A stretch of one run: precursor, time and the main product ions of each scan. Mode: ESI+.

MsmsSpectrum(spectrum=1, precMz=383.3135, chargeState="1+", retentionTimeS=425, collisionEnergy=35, masses=[123.100,137.024,211.105,221.073,226.895,239.081,292.906,341.772,362.365,365.061], heights=[19,13,13,21,21,100,11,45,20,60])

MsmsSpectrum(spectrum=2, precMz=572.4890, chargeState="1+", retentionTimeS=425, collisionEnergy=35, masses=[383.181,383.958,456.094,480.093,526.138,529.233,548.964,554.777], heights=[39,49,75,33,100,23,44,16])

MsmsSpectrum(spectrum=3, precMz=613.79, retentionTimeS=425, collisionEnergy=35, masses=[554.687,568.044,576.686], heights=[37,100,54])

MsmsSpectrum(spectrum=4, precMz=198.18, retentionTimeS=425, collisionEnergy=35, masses=[68.961,82.869,95.013,97.048,99.938,106.968,121.064,156.889,180.173,181.046], heights=[45,89,46,96,47,64,62,100,46,55])

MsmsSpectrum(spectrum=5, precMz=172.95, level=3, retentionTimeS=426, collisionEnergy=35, masses=[116.972,157.585], heights=[50,100])

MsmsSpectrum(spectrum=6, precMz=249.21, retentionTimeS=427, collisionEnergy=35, masses=[159.025,172.935,175.013,203.051,220.967,231.054], heights=[6,100,7,5,9,20])

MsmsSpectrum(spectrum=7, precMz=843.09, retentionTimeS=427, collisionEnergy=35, masses=[546.725,688.054,695.392,782.812,798.128], heights=[23,82,59,100,30])

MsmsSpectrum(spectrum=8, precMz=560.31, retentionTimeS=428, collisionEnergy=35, masses=[416.244,468.128,513.786], heights=[73,100,49])

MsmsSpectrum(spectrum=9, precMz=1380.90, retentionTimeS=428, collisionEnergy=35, masses=[423.300,850.567,907.593], heights=[71,38,100])

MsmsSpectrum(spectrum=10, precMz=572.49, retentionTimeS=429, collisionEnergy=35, masses=[246.049,422.353,438.003,455.073,456.160,471.973,473.303,477.063,499.831], heights=[31,52,33,83,62,16,79,76,100])

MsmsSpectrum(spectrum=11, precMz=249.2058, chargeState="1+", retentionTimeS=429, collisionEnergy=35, masses=[173.022,174.948,230.922], heights=[100,6,28])

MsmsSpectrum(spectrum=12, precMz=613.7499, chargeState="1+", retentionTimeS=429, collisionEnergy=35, masses=[562.332,567.121,572.500,596.170], heights=[51,100,25,46])

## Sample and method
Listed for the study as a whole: food metagenome, blank sample
Acquired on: LTQ-FT (Thermo Fisher Scientific)
Sample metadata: organism: food metagenome; food: Cheese (Parmesan)
Study: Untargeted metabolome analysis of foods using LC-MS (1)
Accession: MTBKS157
